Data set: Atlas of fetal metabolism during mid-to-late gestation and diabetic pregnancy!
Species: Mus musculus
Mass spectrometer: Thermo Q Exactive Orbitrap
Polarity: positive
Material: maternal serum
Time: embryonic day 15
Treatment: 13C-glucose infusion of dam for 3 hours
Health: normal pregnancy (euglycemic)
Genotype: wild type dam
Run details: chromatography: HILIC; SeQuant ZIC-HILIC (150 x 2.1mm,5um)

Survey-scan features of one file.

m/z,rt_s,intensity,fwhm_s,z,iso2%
304.2470,1371,5.3e4,23,-,-
212.1252,1371,3.8e4,20,-,-
339.2629,1371,2.8e4,17,-,-
452.8788,1371,2.8e4,268,-,-
293.2211,1371,2.6e4,17,-,-
394.3513,1371,2.4e4,13,-,-
318.9376,1371,2.4e4,30,-,-
423.2474,1371,2.2e4,23,-,-
350.3252,1371,2.2e4,13,-,-
438.3773,1371,2.1e4,13,-,-
311.9436,1371,1.6e4,265,-,-
212.0807,1371,1.5e4,354,-,-
130.0496,1371,1.5e4,254,-,-
545.9965,1371,1.4e4,247,-,-
428.2742,1371,1.1e4,20,-,-
212.1377,1371,1.0e4,37,-,-
218.9355,1371,1.0e4,24,-,-
212.0777,1371,9.9e3,34,-,-
279.1581,1375,2.7e5,17,1,-
432.2365,1375,1.8e5,20,1,-
290.2679,1375,1.8e5,17,1,-
400.2427,1375,1.7e5,23,1,-
278.2104,1375,1.6e5,17,1,-
296.2573,1375,1.3e5,17,1,-
415.2099,1375,9.0e4,17,1,-
295.2370,1375,8.6e4,17,-,-
383.2161,1375,7.3e4,23,1,-
258.2418,1375,5.0e4,17,-,-
288.2523,1375,4.2e4,17,-,-
310.2364,1375,3.9e4,13,-,-
222.1482,1375,3.8e4,17,-,-
332.2781,1375,3.8e4,17,-,-
406.2209,1375,3.5e4,20,-,-
318.2990,1375,3.2e4,17,-,-
315.2518,1375,3.2e4,17,-,-
244.2262,1375,3.1e4,17,-,-
330.2162,1375,3.0e4,17,-,-
258.2055,1375,2.9e4,17,-,-
405.1980,1375,2.8e4,23,-,-
267.2056,1375,2.7e4,13,-,-
400.8858,1375,2.6e4,58,-,-
200.1640,1375,2.5e4,23,-,-
262.2368,1375,2.4e4,20,-,-
246.1956,1375,2.3e4,13,-,-
370.2321,1375,2.3e4,20,-,-
310.2000,1375,2.2e4,17,-,-
297.1588,1375,2.2e4,17,-,-
261.1588,1375,2.0e4,20,-,-
306.2991,1375,1.9e4,13,-,-
211.1688,1375,1.9e4,23,-,-
257.2212,1375,1.7e4,17,-,-
316.2834,1375,1.7e4,20,-,-
227.1998,1375,1.7e4,20,-,-
376.3406,1375,1.7e4,13,-,-
353.2648,1375,1.6e4,13,-,-
313.1888,1375,1.6e4,17,-,-
249.1845,1375,1.6e4,17,-,-
161.0956,1375,1.5e4,27,-,-
353.2057,1375,1.5e4,23,-,-
198.1485,1375,1.5e4,20,-,-
255.2310,1375,1.5e4,17,-,-
294.2053,1375,1.5e4,17,-,-
286.2002,1375,1.5e4,27,-,-
162.1120,1375,1.5e4,30,-,-
348.3095,1375,1.5e4,13,-,-
328.2008,1375,1.4e4,13,-,-
174.1484,1375,1.4e4,27,-,-
265.1902,1375,1.3e4,13,-,-
213.1839,1375,1.3e4,27,-,-
299.2572,1375,1.3e4,13,-,-
212.1639,1375,1.2e4,20,-,-
232.1900,1375,1.1e4,20,-,-
287.2207,1375,1.1e4,27,-,-
268.1898,1375,1.1e4,27,-,-
188.1641,1375,1.0e4,34,-,-
212.1344,1375,9.5e3,58,-,-
228.1951,1378,3.1e5,23,1,-
314.1455,1378,1.4e5,20,1,-
238.1793,1378,1.1e5,17,1,-
158.1535,1378,8.8e4,23,-,-
250.1793,1378,8.3e4,23,-,-
117.0699,1378,8.2e4,20,1,-
224.2001,1378,8.0e4,17,-,-
205.0854,1378,7.0e4,20,-,-
330.1687,1378,5.8e4,20,1,-
272.2574,1378,5.3e4,20,-,-
212.0615,1378,5.1e4,54,-,-
212.0113,1378,4.7e4,34,-,-
212.1049,1378,3.1e4,372,-,-
186.1848,1378,3.1e4,23,-,-
300.2885,1378,2.7e4,17,-,-
214.1794,1378,2.4e4,23,-,-
313.9820,1378,2.4e4,30,-,-
198.1847,1378,2.3e4,17,-,-
216.1952,1378,2.3e4,20,-,-
166.0859,1378,2.1e4,23,-,-
370.9807,1378,2.1e4,33,-,-
449.9100,1378,2.0e4,13,-,-
432.8840,1378,1.9e4,20,-,-
299.3044,1378,1.9e4,44,-,-
616.1741,1378,1.9e4,37,-,-
226.1792,1378,1.7e4,20,-,-
91.0538,1378,1.7e4,27,-,-
177.1269,1378,1.5e4,17,-,-
154.1222,1378,1.5e4,23,-,-
194.1535,1378,1.4e4,17,-,-
445.1634,1378,1.4e4,30,-,-
240.1953,1378,1.4e4,13,-,-
212.0528,1378,1.4e4,51,-,-
219.0983,1378,1.3e4,17,-,-
150.0262,1378,1.3e4,20,-,-
170.1535,1378,1.2e4,33,-,-
270.2782,1378,1.1e4,17,-,-
146.1172,1378,1.1e4,37,-,-
680.4777,1378,1.1e4,13,-,-
201.1845,1378,1.1e4,13,-,-
335.1562,1378,1.0e4,41,-,-
171.0879,1378,8.5e3,41,-,-
237.1954,1381,2.5e5,17,1,-
249.1953,1381,1.7e5,17,1,-
256.2625,1381,8.9e4,20,1,-
228.2314,1381,6.3e4,17,-,-
338.3403,1381,5.6e4,20,-,-
236.0728,1381,5.4e4,23,-,-
200.2004,1381,4.8e4,17,-,-
210.1848,1381,4.5e4,20,-,-
172.1691,1381,4.4e4,20,-,-
220.1688,1381,3.5e4,20,-,-
231.1156,1381,3.2e4,30,-,-
151.0862,1381,3.1e4,20,-,-
225.1953,1381,3.0e4,20,-,-
181.1329,1381,2.9e4,17,-,-
251.1747,1381,2.2e4,17,-,-
144.1379,1381,2.2e4,30,-,-
214.2159,1381,2.1e4,13,-,-
391.9588,1381,2.0e4,212,-,-
223.1798,1381,2.0e4,10,-,-
241.0850,1381,2.0e4,17,-,-
156.1379,1381,1.7e4,20,-,-
222.1844,1381,1.5e4,13,-,-
234.1845,1381,1.4e4,23,-,-
165.1019,1381,1.3e4,20,-,-
182.1171,1381,1.1e4,27,-,-
168.1378,1381,1.1e4,163,-,-
541.0414,1381,8.7e3,81,-,-
169.1331,1384,7.3e4,27,-,-
180.1014,1384,3.4e4,23,-,-
433.3551,1384,2.2e4,17,-,-
236.2001,1384,2.0e4,17,-,-
162.0909,1384,1.9e4,17,-,-
226.1218,1384,1.4e4,17,-,-
122.0963,1384,1.2e4,21,-,-
150.0909,1384,1.0e4,17,-,-
179.1173,1384,9.3e3,31,-,-
220.1324,1388,1.0e5,17,1,-
202.1221,1388,8.2e4,17,-,-
284.1956,1388,3.4e4,73,-,-
181.1693,1388,2.7e4,17,-,-
195.1850,1388,2.4e4,17,-,-
245.2003,1388,1.9e4,13,-,-
147.0760,1388,1.6e4,126,-,-
250.9868,1388,1.5e4,13,-,-
139.1226,1388,1.5e4,17,-,-
167.1538,1388,1.3e4,13,-,-
261.1951,1388,1.1e4,13,-,-
250.1904,1388,9.3e3,17,-,-
274.2728,1391,4.1e5,21,1,-
246.2418,1391,2.4e5,21,1,-
158.0960,1391,3.5e4,21,-,-
226.1584,1391,2.1e4,17,-,-
198.0907,1391,1.5e4,14,-,-
219.1484,1391,1.1e4,67,-,-
195.1124,1391,1.0e4,21,-,-
175.1184,1391,1.0e4,56,-,-
313.3199,1391,8.0e3,17,-,-
192.1012,1391,7.8e3,14,-,-
122.0599,1395,9.9e4,24,1,-
218.2106,1395,7.5e4,17,1,-
144.0804,1395,2.2e4,21,-,-
614.5689,1395,8.1e3,42,-,-
234.0902,1395,6.1e3,96,-,-
315.0783,1398,7.6e4,21,-,-
138.0658,1398,2.1e4,45,-,-
293.0964,1398,2.1e4,17,-,-
184.1690,1398,2.0e4,31,-,-
198.0547,1398,8.7e3,18,-,-
198.1272,1398,7.9e3,14,-,-
226.0970,1398,4.9e3,202,-,-
813.6806,1402,4.3e3,21,-,-
515.9850,1402,3.7e3,57,-,-
642.6003,1405,5.5e3,50,-,-
85.0512,1405,4.4e3,64,-,-
136.1117,1409,1.0e4,38,-,-
295.9714,1409,7.8e3,230,-,-
212.1165,1412,7.4e3,53,-,-
298.3455,1412,5.4e3,43,-,-
193.1694,1412,5.3e3,14,-,-
271.1648,1412,3.4e3,14,-,-
151.0320,1416,6.3e3,14,-,-
297.2887,1416,3.7e3,32,-,-
270.3142,1419,7.4e3,46,-,-
145.9850,1419,5.6e3,114,-,-
213.1951,1419,4.1e3,43,-,-
518.8980,1419,3.7e3,96,-,-
141.0654,1419,3.5e3,50,-,-
242.2831,1423,2.0e4,57,1,-
194.9966,1423,6.4e3,150,-,-
140.0702,1427,3.3e3,22,-,-
214.2520,1430,1.6e4,67,-,-
185.0915,1430,3.5e3,36,-,-
347.0153,1434,4.2e3,46,-,-
122.0963,1434,3.3e3,21,-,-
155.1425,1434,3.2e3,32,-,-
193.0013,1437,1.6e4,170,-,-
346.0187,1437,7.6e3,96,-,-
147.1011,1437,5.0e3,85,-,-
200.9674,1437,4.5e3,89,-,-
495.9324,1437,4.1e3,100,-,-
211.1432,1437,3.5e3,28,-,-
338.8824,1441,4.2e3,82,-,-
874.7811,1441,3.9e3,43,-,-
171.1057,1441,3.4e3,29,-,-
222.1481,1441,3.4e3,22,-,-
268.1531,1444,3.4e3,53,-,-
137.0245,1444,3.3e3,14,-,-
212.0153,1448,1.1e4,36,-,-
212.0741,1448,7.7e3,75,-,-
346.0077,1448,5.2e3,96,-,-
244.2623,1448,5.0e3,36,-,-
257.2656,1451,3.6e3,28,-,-
170.0807,1455,3.5e3,25,-,-
194.1534,1458,4.5e3,57,-,-
513.9428,1458,4.0e3,39,-,-
269.2097,1458,3.2e3,25,-,-
468.3874,1466,3.9e3,39,-,-
120.0807,1466,3.4e3,36,-,-
208.1619,1466,3.3e3,28,-,-
500.8877,1469,4.2e3,114,-,-
242.1741,1469,3.8e3,75,-,-
306.2986,1473,4.0e3,71,-,-
245.2099,1473,3.7e3,39,-,-
164.1065,1473,3.6e3,39,-,-
91.0544,1476,5.6e3,21,-,-
220.1767,1476,5.5e3,247,-,-
231.1580,1476,4.0e3,60,-,-
144.0803,1476,3.7e3,36,-,-
237.1846,1476,3.7e3,68,-,-
366.2090,1476,3.4e3,64,-,-
331.1718,1480,4.7e3,153,-,-
159.1013,1480,3.6e3,25,-,-
199.1323,1480,3.4e3,28,-,-
324.1428,1480,3.4e3,29,-,-
239.1279,1487,5.3e3,93,-,-
225.1836,1487,4.2e3,100,-,-
346.0300,1487,3.8e3,43,-,-
258.2780,1491,5.2e3,53,-,-
251.1266,1491,4.6e3,114,-,-
226.1217,1491,4.3e3,25,-,-
332.3296,1494,4.4e3,32,-,-
319.1649,1494,3.7e3,89,-,-
195.1372,1498,4.3e3,198,-,-
110.0713,1498,3.6e3,36,-,-
171.1199,1501,6.7e3,160,-,-
371.3138,1501,4.0e3,125,-,-
199.0960,1501,3.8e3,18,-,-
409.2426,1505,6.7e3,244,-,-
424.3611,1505,4.1e3,82,-,-
526.4290,1508,4.1e3,89,-,-
209.0597,1508,4.0e3,64,-,-
139.0861,1508,3.9e3,71,-,-
538.0107,1508,3.5e3,18,-,-
144.0804,1512,4.6e3,53,-,-
224.1998,1512,3.8e3,29,-,-
230.2469,1516,6.5e4,39,1,-
161.0956,1516,4.1e3,57,-,-
192.1377,1519,4.4e3,103,-,-
89.0712,1519,4.0e3,32,-,-
304.2984,1523,1.3e4,50,-,-
140.0701,1523,4.4e3,124,-,-
167.0811,1523,4.4e3,166,-,-
241.1437,1523,4.3e3,107,-,-
280.1530,1523,3.9e3,67,-,-
148.0962,1523,3.7e3,21,-,-
239.2361,1526,5.0e3,169,-,-
224.0905,1526,4.0e3,21,-,-
162.0908,1526,4.0e3,50,-,-
324.1428,1526,4.0e3,57,-,-
333.1877,1526,3.5e3,25,-,-
212.0714,1530,1.2e4,25,-,-
212.1154,1530,1.1e4,53,-,-
171.1040,1530,5.3e3,57,-,-
171.1046,1533,5.7e3,81,-,-
243.1943,1533,4.2e3,139,-,-
410.1819,1533,3.8e3,32,-,-
452.3926,1533,3.8e3,14,-,-
309.1792,1533,3.7e3,22,-,-
229.1258,1537,4.6e3,67,-,-
127.0751,1537,4.1e3,117,-,-
154.1221,1537,3.9e3,67,-,-
185.0915,1537,3.8e3,89,-,-
212.1763,1541,3.3e4,82,-,-
468.3869,1541,4.4e3,25,-,-
161.1166,1541,4.2e3,103,-,-
198.0003,1541,3.9e3,21,-,-
212.1287,1544,3.2e4,32,-,-
202.2158,1544,2.8e4,39,-,-
212.0804,1544,9.5e3,46,-,-
228.2676,1544,8.1e3,75,-,-
204.0859,1544,4.4e3,60,-,-
405.2203,1544,4.3e3,170,-,-
408.3666,1544,4.2e3,117,-,-
110.0601,1544,4.1e3,49,-,-
141.0653,1544,4.1e3,57,-,-
242.1741,1544,4.1e3,74,-,-
380.3352,1544,3.8e3,42,-,-
141.1269,1544,3.5e3,32,-,-
91.0546,1548,5.2e3,53,-,-
212.0139,1551,3.0e4,32,-,-
171.0540,1551,9.3e3,28,-,-
194.1535,1551,4.9e3,78,-,-
251.1266,1551,4.6e3,77,-,-
240.1347,1551,4.3e3,64,-,-
171.1234,1551,3.8e3,39,-,-
309.3248,1555,4.7e3,56,-,-
452.3925,1558,4.0e3,49,-,-
155.0809,1558,3.9e3,57,-,-
262.9421,1558,3.8e3,42,-,-
138.0909,1562,4.3e3,226,-,-
104.0425,1562,4.2e3,53,-,-
137.0957,1562,4.1e3,181,-,-
137.0245,1562,3.8e3,63,-,-
212.1742,1565,3.5e4,28,-,-
212.0110,1565,3.1e4,21,-,-
103.0867,1565,4.2e3,53,-,-
211.0960,1565,4.1e3,28,-,-
212.0730,1569,7.8e3,25,-,-
139.0749,1569,5.1e3,181,-,-
265.1651,1569,4.3e3,180,-,-
200.2364,1572,7.4e3,99,-,-
214.2520,1572,5.5e3,74,-,-
388.3402,1572,4.4e3,21,-,-
209.0592,1572,3.8e3,42,-,-
231.1581,1576,4.2e3,88,-,-
268.1026,1576,3.5e3,35,-,-
208.1540,1580,4.2e3,118,-,-
212.1774,1583,3.1e4,21,-,-
212.1356,1583,8.5e3,81,-,-
214.2158,1583,6.2e3,46,-,-
171.1055,1583,5.2e3,35,-,-
257.2207,1583,4.4e3,85,-,-
185.0915,1583,3.6e3,14,-,-
158.1898,1586,3.7e4,66,1,-
213.1950,1586,7.0e3,88,-,-
174.1846,1586,5.8e3,49,-,-
319.1650,1586,4.9e3,52,-,-
258.2051,1586,4.6e3,60,-,-
247.2256,1586,4.5e3,177,-,-
205.1428,1586,4.3e3,63,-,-
138.0545,1586,4.3e3,234,-,-
161.0955,1586,4.0e3,31,-,-
194.1284,1586,3.7e3,28,-,-
186.2210,1590,3.5e4,148,-,-
468.3874,1590,4.5e3,17,-,-
371.3140,1590,3.9e3,53,-,-
212.1749,1593,3.0e4,14,-,-
241.1436,1593,4.5e3,87,-,-
143.0698,1593,4.5e3,241,-,-
232.1898,1593,4.2e3,32,-,-
208.1620,1593,3.4e3,39,-,-
187.2242,1604,4.5e3,70,-,-
212.1138,1607,6.3e3,21,-,-
122.0963,1611,5.1e3,163,-,-
388.3405,1611,3.8e3,32,-,-
212.1773,1614,4.1e4,32,-,-
212.1306,1618,2.6e4,42,-,-
161.1167,1618,4.3e3,77,-,-
212.0598,1621,3.6e4,73,-,-
212.0521,1621,1.1e4,112,-,-
104.0590,1621,5.5e3,109,-,-
111.0804,1621,5.0e3,209,-,-
231.0498,1621,4.2e3,45,-,-
238.1987,1621,4.2e3,84,-,-
204.0859,1621,3.9e3,31,-,-
240.1220,1625,4.6e3,42,-,-
185.0915,1632,4.1e3,38,-,-
153.0502,1632,4.0e3,35,-,-
212.0109,1635,2.9e4,42,-,-
234.1698,1635,4.7e3,45,-,-
232.1898,1635,3.9e3,34,-,-
257.2207,1642,3.8e3,28,-,-
212.1151,1646,7.7e3,21,-,-
225.1836,1646,4.8e3,90,-,-
226.1587,1646,4.7e3,38,-,-
159.1013,1646,3.8e3,35,-,-
212.0805,1649,1.3e4,108,-,-
141.0653,1649,4.2e3,90,-,-
230.1167,1649,3.7e3,45,-,-
216.2314,1652,4.9e3,34,-,-
188.1639,1656,4.4e3,193,-,-
258.2051,1659,4.5e3,38,-,-
212.1250,1666,3.6e4,34,-,-
424.3612,1666,4.8e3,136,-,-
